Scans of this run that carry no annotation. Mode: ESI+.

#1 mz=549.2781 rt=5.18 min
(237.099,6)
(255.112,10)
(273.122,13)
(435.271,2)
(513.300,100)
(514.303,25)
(515.302,4)

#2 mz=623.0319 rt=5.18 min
(289.930,5)
(331.943,6)
(351.951,4)
(393.962,14)
(413.971,9)
(415.966,10)
(455.982,14)
(475.989,14)
(477.986,24)
(540.004,72)
(541.006,8)
(558.015,21)
(623.032,100)

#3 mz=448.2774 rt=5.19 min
(102.060,11)
(120.074,25)
(142.060,8)
(156.076,8)
(266.198,18)
(318.229,15)
(319.234,6)
(320.247,100)
(321.249,29)
(334.264,64)
(335.269,16)
(345.231,7)
(346.241,6)
(352.276,61)
(353.165,8)
(353.277,20)
(356.224,9)
(363.244,8)
(378.256,26)
(380.271,56)
(381.277,11)
(386.237,8)
(388.253,10)
(392.272,6)
(394.288,26)
(395.288,7)
(412.296,7)
(416.249,10)

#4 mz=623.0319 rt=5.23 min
(289.929,5)
(331.944,8)
(351.952,5)
(353.947,4)
(393.964,17)
(413.971,10)
(415.966,10)
(455.983,15)
(457.978,4)
(475.989,17)
(477.985,28)
(540.004,79)
(541.005,8)
(558.015,25)
(623.032,100)

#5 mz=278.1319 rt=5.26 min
(81.035,12)
(93.037,5)
(95.053,13)
(96.996,7)
(98.944,9)
(105.038,4)
(107.056,5)
(109.071,8)
(112.961,11)
(118.988,4)
(127.995,4)
(130.974,100)
(133.074,5)
(142.975,5)
(147.006,19)
(148.987,65)
(152.962,6)
(156.012,44)
(158.973,8)
(167.000,24)
(172.990,5)
(176.984,6)
(191.002,18)
(203.003,11)
(217.020,9)
(227.005,9)
(233.016,8)
(278.131,8)

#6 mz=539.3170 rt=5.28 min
(156.012,1)
(185.020,1)
(278.133,2)
(537.338,34)
(539.317,100)

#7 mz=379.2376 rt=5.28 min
(317.197,2)
(319.213,77)
(320.215,15)
(321.229,9)
(335.181,2)
(377.223,5)
(379.237,100)

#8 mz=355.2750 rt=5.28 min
(67.018,23)
(81.035,76)
(91.022,22)
(93.038,48)
(95.053,100)
(97.069,25)
(107.054,37)
(109.072,85)
(119.057,35)
(121.074,66)
(123.089,38)
(133.075,64)
(135.089,45)
(137.105,30)
(147.092,25)
(149.106,58)
(151.123,24)
(161.111,35)
(163.125,29)
(165.104,17)
(175.126,42)
(189.142,20)
(233.208,22)
(245.210,46)
(261.207,31)
(263.219,50)
(279.219,25)
(337.267,22)

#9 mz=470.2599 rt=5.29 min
(240.143,4)
(350.261,2)
(352.276,100)
(353.279,25)
(354.280,2)
(372.245,3)
(374.258,7)
(388.253,4)
(434.281,26)
(435.284,6)

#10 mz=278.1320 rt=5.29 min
(81.034,9)
(83.051,9)
(95.053,13)
(98.943,10)
(105.041,9)
(107.056,14)
(109.071,14)
(121.075,12)
(124.963,9)
(130.974,78)
(133.075,14)
(140.960,10)
(147.007,24)
(147.092,16)
(148.987,100)
(156.012,58)
(158.973,13)
(161.107,12)
(166.999,34)
(172.931,9)
(172.988,19)
(191.000,26)
(203.001,12)
(217.018,23)
(221.015,8)
(227.009,9)
(233.017,25)
(278.134,12)

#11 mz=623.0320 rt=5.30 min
(289.931,5)
(291.925,4)
(331.944,9)
(351.952,7)
(393.963,15)
(413.970,13)
(415.966,10)
(455.982,15)
(457.978,4)
(475.990,18)
(477.985,31)
(478.984,4)
(540.004,80)
(541.005,8)
(558.015,28)
(623.032,100)

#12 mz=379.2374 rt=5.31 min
(317.195,2)
(319.213,72)
(320.214,12)
(321.227,3)
(335.178,2)
(377.221,2)
(379.237,100)

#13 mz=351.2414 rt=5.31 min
(81.034,5)
(95.054,9)
(123.089,5)
(130.976,6)
(165.066,5)
(291.216,75)
(292.220,16)
(320.249,14)
(322.264,15)
(333.226,15)
(335.175,6)
(336.291,4)
(349.226,21)
(351.241,100)

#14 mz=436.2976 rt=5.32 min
(319.211,2)
(335.179,10)
(341.199,4)
(352.274,32)
(353.190,9)
(353.278,7)
(354.195,2)
(376.274,100)
(377.277,23)
(378.280,3)
(379.237,3)
(434.280,2)
(436.297,50)

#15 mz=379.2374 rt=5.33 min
(319.213,90)
(320.216,14)
(321.220,2)
(335.179,5)
(336.182,2)
(353.190,4)
(379.237,100)

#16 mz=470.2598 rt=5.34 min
(102.061,3)
(120.074,13)
(142.061,3)
(320.247,34)
(321.251,7)
(334.264,11)
(335.178,2)
(335.268,2)
(338.261,4)
(341.197,2)
(352.275,35)
(353.279,8)
(374.258,56)
(375.262,13)
(376.269,4)
(380.273,3)
(392.268,4)
(412.299,3)
(434.282,100)
(435.284,27)
(436.288,3)

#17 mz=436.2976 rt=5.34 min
(319.214,3)
(335.179,21)
(336.184,3)
(341.194,4)
(352.275,100)
(353.191,19)
(353.278,24)
(354.189,3)
(354.282,4)
(374.259,5)
(376.274,73)
(377.278,19)
(378.280,2)
(434.282,7)
(436.297,37)

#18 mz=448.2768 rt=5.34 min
(88.043,8)
(102.060,10)
(120.073,35)
(129.053,4)
(130.058,5)
(142.061,17)
(143.067,4)
(156.079,8)
(172.073,4)
(272.132,4)
(320.248,100)
(321.251,24)
(333.139,4)
(334.264,37)
(335.266,9)
(338.259,16)
(351.151,5)
(352.276,31)
(353.279,6)
(356.225,9)
(362.260,9)
(370.241,5)
(380.271,78)
(381.273,16)
(388.254,4)
(394.287,26)
(395.290,8)
(412.300,7)

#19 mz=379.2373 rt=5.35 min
(319.213,99)
(320.216,14)
(321.227,9)
(335.181,12)
(336.183,3)
(337.194,5)
(353.191,10)
(354.192,3)
(355.205,2)
(379.237,100)

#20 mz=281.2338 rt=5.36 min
(67.016,21)
(79.021,12)
(81.036,58)
(83.052,33)
(91.022,33)
(93.038,55)
(95.053,100)
(97.033,13)
(97.069,43)
(105.039,40)
(107.055,62)
(109.071,56)
(119.057,26)
(121.073,31)
(123.089,31)
(130.976,16)
(133.073,59)
(135.090,27)
(136.093,12)
(137.069,12)
(147.091,36)
(149.107,24)
(159.090,11)
(161.109,43)
(163.123,13)
(245.212,14)
(263.220,15)
(279.114,13)

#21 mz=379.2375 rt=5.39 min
(289.233,2)
(317.199,10)
(319.214,89)
(320.218,16)
(321.227,10)
(331.205,2)
(337.201,2)
(339.186,3)
(353.190,2)
(377.220,9)
(379.238,100)

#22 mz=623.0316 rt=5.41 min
(289.929,5)
(331.944,7)
(351.951,6)
(393.963,16)
(413.970,11)
(415.966,9)
(455.982,14)
(457.976,5)
(475.989,16)
(477.985,28)
(540.004,77)
(541.009,9)
(558.016,23)
(623.031,100)

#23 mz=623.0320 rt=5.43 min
(289.931,6)
(331.944,9)
(351.952,7)
(353.945,4)
(393.963,19)
(413.970,13)
(415.965,10)
(455.983,16)
(457.978,5)
(475.990,18)
(477.985,29)
(540.003,81)
(541.006,8)
(558.014,25)
(623.032,100)

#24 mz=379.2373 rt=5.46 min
(317.200,2)
(319.213,100)
(320.216,13)
(321.219,3)
(335.184,3)
(377.225,5)
(379.237,96)

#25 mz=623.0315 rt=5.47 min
(289.932,5)
(331.945,9)
(351.950,7)
(393.963,18)
(413.970,11)
(415.967,12)
(455.984,13)
(457.979,5)
(475.988,17)
(477.985,35)
(540.004,81)
(541.007,8)
(558.016,24)
(623.032,100)

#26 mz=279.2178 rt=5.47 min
(81.036,17)
(83.049,8)
(91.021,23)
(93.037,32)
(95.053,27)
(97.032,9)
(107.056,42)
(109.070,14)
(113.029,7)
(119.058,11)
(121.073,20)
(123.088,11)
(131.059,14)
(133.075,13)
(135.053,15)
(135.091,16)
(137.104,7)
(145.076,9)
(147.095,12)
(148.999,100)
(161.107,8)
(219.191,7)
(237.101,8)
(243.107,8)
(251.220,40)
(255.113,14)
(261.206,7)
(279.219,10)

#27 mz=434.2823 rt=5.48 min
(311.179,2)
(335.179,17)
(341.195,3)
(352.276,100)
(353.190,17)
(353.278,25)
(354.194,3)
(354.286,6)
(434.282,4)

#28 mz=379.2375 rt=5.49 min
(79.020,3)
(81.035,4)
(93.037,3)
(95.053,6)
(107.054,2)
(109.071,3)
(119.054,3)
(121.072,5)
(133.074,2)
(135.091,6)
(148.987,4)
(149.107,4)
(159.091,2)
(173.107,2)
(289.241,13)
(317.196,13)
(319.212,100)
(320.216,9)
(335.175,2)
(353.196,2)
(377.223,15)
(379.237,94)

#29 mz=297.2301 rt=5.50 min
(81.035,26)
(91.023,10)
(93.035,16)
(95.053,20)
(112.960,9)
(121.072,7)
(130.975,68)
(144.934,10)
(145.079,8)
(146.947,17)
(147.005,8)
(147.093,14)
(148.986,62)
(156.012,25)
(158.951,9)
(164.962,100)
(167.000,25)
(169.078,8)
(173.109,8)
(176.985,11)
(178.941,8)
(190.979,10)
(190.999,9)
(206.974,14)
(248.991,9)
(251.220,10)
(254.267,7)
(297.231,9)

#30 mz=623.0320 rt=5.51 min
(289.930,5)
(331.943,10)
(351.951,7)
(393.964,19)
(413.970,12)
(415.967,12)
(455.982,17)
(457.979,5)
(475.989,16)
(477.984,30)
(540.004,84)
(541.006,9)
(558.015,26)
(559.015,4)
(623.032,100)

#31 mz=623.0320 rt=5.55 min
(269.923,4)
(289.931,4)
(331.944,7)
(351.949,5)
(353.947,4)
(393.963,17)
(413.971,10)
(415.966,11)
(455.983,14)
(457.978,5)
(475.991,16)
(477.986,29)
(540.004,79)
(541.007,8)
(558.015,25)
(623.032,100)

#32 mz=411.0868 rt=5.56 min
(162.086,1)
(167.031,1)
(214.015,2)
(215.011,1)
(223.021,6)
(224.017,3)
(224.045,1)
(225.023,3)
(226.027,2)
(227.022,3)
(232.024,3)
(233.021,1)
(280.988,1)
(281.035,1)
(299.048,1)
(300.054,1)
(301.057,1)
(315.033,1)
(317.020,1)
(334.262,1)
(352.275,7)
(353.280,3)
(358.967,1)
(359.966,1)
(374.256,1)
(380.268,2)
(381.277,1)
(411.087,100)

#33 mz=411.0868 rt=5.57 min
(148.969,2)
(162.090,2)
(167.032,1)
(207.013,2)
(209.006,1)
(215.011,2)
(223.022,9)
(224.015,7)
(224.045,2)
(225.024,10)
(226.028,2)
(227.021,4)
(232.025,2)
(233.021,3)
(241.008,1)
(279.012,2)
(297.018,2)
(299.046,2)
(300.048,1)
(315.034,2)
(334.262,2)
(352.275,15)
(353.282,3)
(358.969,4)
(372.240,2)
(374.258,3)
(380.275,5)
(411.087,100)

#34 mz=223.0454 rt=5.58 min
(73.011,5)
(132.987,2)
(149.020,3)
(150.998,8)
(164.961,3)
(167.035,2)
(169.012,7)
(178.942,3)
(180.959,2)
(189.002,3)
(190.981,74)
(191.981,9)
(192.977,5)
(194.978,2)
(196.955,6)
(206.963,3)
(207.013,82)
(208.014,9)
(208.993,100)
(209.992,15)
(210.991,6)
(214.968,3)

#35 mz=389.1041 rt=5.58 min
(149.020,9)
(167.032,10)
(207.013,27)
(208.014,4)
(208.994,3)
(209.007,2)
(223.046,41)
(224.047,7)
(225.025,100)
(226.026,18)
(227.021,9)
(266.985,3)
(281.038,13)
(282.038,3)
(283.018,6)
(284.998,3)
(299.049,35)
(300.050,8)
(301.047,4)

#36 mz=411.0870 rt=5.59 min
(91.022,4)
(95.054,4)
(105.040,4)
(119.056,3)
(121.072,3)
(131.061,3)
(137.032,3)
(162.091,5)
(311.105,3)
(334.162,5)
(341.213,3)
(346.193,7)
(349.220,4)
(349.266,5)
(350.273,3)
(351.162,3)
(352.278,19)
(353.187,3)
(353.278,8)
(354.191,4)
(372.243,6)
(374.257,32)
(375.257,9)
(380.271,11)
(409.247,3)
(409.287,10)
(411.088,100)

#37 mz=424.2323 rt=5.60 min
(88.042,5)
(102.060,5)
(120.074,15)
(320.248,12)
(321.250,3)
(334.265,5)
(356.227,100)
(357.229,21)
(358.224,29)
(359.230,3)
(370.242,36)
(371.245,8)
(372.241,7)
(388.254,7)
(392.204,9)
(393.208,2)
(394.201,6)
(406.218,4)
(424.232,3)

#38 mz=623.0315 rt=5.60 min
(269.922,4)
(289.930,4)
(331.944,8)
(351.952,7)
(393.964,19)
(413.971,12)
(415.965,10)
(455.983,15)
(457.979,5)
(475.990,18)
(477.986,31)
(540.004,88)
(541.007,9)
(558.014,27)
(623.033,100)

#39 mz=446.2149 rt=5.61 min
(98.945,15)
(116.958,7)
(134.969,5)
(277.169,20)
(278.173,9)
(295.183,100)
(296.185,21)
(299.175,3)
(313.194,49)
(314.199,14)
(316.183,2)
(319.183,7)
(331.207,3)
(337.196,35)
(338.197,10)
(355.206,15)
(356.210,8)
(359.202,2)
(373.218,4)
(374.221,6)
(374.258,78)
(375.264,14)
(376.268,3)
(410.235,95)
(411.240,16)
(412.234,33)
(413.236,4)
(414.241,2)

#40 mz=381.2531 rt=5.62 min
(98.944,2)
(277.169,3)
(278.173,1)
(295.182,10)
(296.185,5)
(313.194,4)
(314.194,2)
(319.211,4)
(319.248,2)
(321.229,48)
(322.232,8)
(337.196,2)
(338.198,2)
(379.238,4)
(381.253,100)

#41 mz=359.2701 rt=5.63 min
(81.035,35)
(83.051,27)
(93.037,12)
(95.053,100)
(97.069,27)
(105.039,11)
(107.055,14)
(109.071,69)
(111.087,12)
(119.057,20)
(121.072,15)
(123.088,35)
(133.074,31)
(135.090,18)
(137.069,10)
(137.106,28)
(147.091,27)
(149.107,15)
(151.087,10)
(151.124,12)
(161.109,23)
(163.125,11)
(165.141,14)
(175.126,16)
(221.208,41)
(239.221,47)
(245.210,38)
(263.222,15)

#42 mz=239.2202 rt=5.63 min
(79.020,5)
(81.035,12)
(95.053,28)
(98.944,100)
(109.072,13)
(116.957,36)
(132.989,7)
(134.970,11)
(137.001,6)
(140.997,6)
(169.030,8)
(171.009,5)
(181.031,9)
(197.025,6)
(197.065,6)
(199.043,6)
(211.083,7)
(213.061,7)
(215.041,8)
(215.078,10)
(221.103,10)
(222.108,5)
(225.065,14)
(225.098,12)
(229.092,11)
(231.073,5)
(235.088,5)
(237.098,6)

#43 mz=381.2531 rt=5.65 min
(98.943,1)
(277.167,1)
(295.181,8)
(296.184,3)
(297.162,1)
(299.179,1)
(303.216,1)
(313.193,5)
(314.195,2)
(319.213,14)
(320.214,2)
(321.228,40)
(322.232,7)
(323.231,1)
(337.198,1)
(363.240,1)
(379.237,13)
(381.252,100)

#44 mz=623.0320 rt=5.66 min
(289.930,5)
(290.913,4)
(331.943,8)
(351.951,7)
(353.948,4)
(373.953,4)
(393.963,19)
(413.970,10)
(415.966,12)
(455.981,17)
(457.978,5)
(475.988,17)
(477.986,33)
(478.983,4)
(540.004,91)
(541.007,9)
(558.014,28)
(623.032,100)

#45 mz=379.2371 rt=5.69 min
(121.073,2)
(162.921,2)
(244.102,3)
(270.098,2)
(287.066,2)
(295.184,6)
(308.240,2)
(317.196,32)
(318.199,6)
(319.213,69)
(320.216,10)
(321.227,15)
(335.177,3)
(339.209,7)
(345.230,2)
(353.190,3)
(357.217,3)
(371.202,2)
(377.223,39)
(379.238,100)

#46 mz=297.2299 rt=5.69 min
(81.034,10)
(83.051,10)
(93.037,16)
(95.053,14)
(97.071,10)
(98.944,10)
(105.038,8)
(107.055,11)
(109.070,13)
(112.961,10)
(121.072,11)
(130.974,100)
(135.090,8)
(147.006,9)
(148.986,62)
(152.961,10)
(156.012,29)
(158.972,15)
(166.999,20)
(176.985,12)
(191.002,14)
(203.004,11)
(217.019,12)
(265.004,9)
(266.982,10)
(281.035,12)
(283.020,12)
(293.041,15)

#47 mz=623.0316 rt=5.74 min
(289.931,4)
(331.943,8)
(351.950,6)
(353.946,4)
(393.964,16)
(413.971,11)
(415.965,9)
(455.983,16)
(457.978,5)
(475.989,15)
(477.985,29)
(540.003,78)
(541.008,8)
(558.015,25)
(623.031,100)

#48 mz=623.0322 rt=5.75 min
(125.964,4)
(269.922,4)
(287.933,4)
(289.932,7)
(290.914,5)
(291.927,4)
(331.942,11)
(333.939,4)
(351.951,9)
(352.936,4)
(353.945,4)
(373.958,4)
(393.963,22)
(395.962,4)
(413.970,14)
(415.966,13)
(455.982,18)
(457.977,7)
(475.989,20)
(477.986,31)
(478.983,4)
(540.004,93)
(541.006,9)
(558.016,28)
(559.016,4)
(623.032,100)

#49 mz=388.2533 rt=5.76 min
(95.054,4)
(102.060,4)
(109.071,4)
(120.073,8)
(121.072,4)
(131.058,3)
(135.090,3)
(142.060,6)
(149.107,3)
(156.078,4)
(168.077,3)
(181.088,3)
(194.098,3)
(207.014,4)
(215.161,3)
(223.045,3)
(225.026,12)
(269.151,4)
(299.049,5)
(320.248,100)
(321.251,17)
(322.254,3)
(334.264,34)
(335.270,5)
(356.226,21)
(357.230,4)
(358.224,7)
(370.243,5)

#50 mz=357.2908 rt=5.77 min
(79.020,10)
(81.037,12)
(85.068,6)
(93.037,6)
(95.053,29)
(97.033,6)
(97.070,20)
(105.040,12)
(107.057,8)
(109.070,13)
(119.058,8)
(121.073,18)
(123.088,7)
(133.073,13)
(135.090,16)
(142.061,18)
(147.090,12)
(165.106,6)
(168.075,6)
(180.080,8)
(217.179,14)
(239.217,7)
(320.248,100)
(321.111,7)
(321.252,18)
(322.255,12)
(355.224,6)
(355.271,6)

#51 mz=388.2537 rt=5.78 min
(79.020,2)
(80.999,4)
(88.041,2)
(93.038,3)
(95.054,5)
(102.060,4)
(107.055,3)
(109.071,3)
(120.073,9)
(121.073,4)
(142.060,8)
(156.078,3)
(168.078,3)
(181.088,3)
(194.097,3)
(195.104,3)
(223.047,2)
(225.025,6)
(269.152,3)
(299.048,3)
(320.247,100)
(321.251,16)
(334.265,31)
(335.268,7)
(356.225,21)
(357.230,3)
(358.223,5)
(370.242,6)

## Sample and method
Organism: Cyanobacteria
MS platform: maXis
Study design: Cyanobacteria crude extracts and solid-phase extraction (SPE) fractions were analysed by LC-MS/MS for molecular networking. The runs include extracts, fractions, pooled QC and methanol blanks, with no designed comparison between conditions.
Sample: method: C18 reversed phase, ESI, maXis Q-TOF
Study: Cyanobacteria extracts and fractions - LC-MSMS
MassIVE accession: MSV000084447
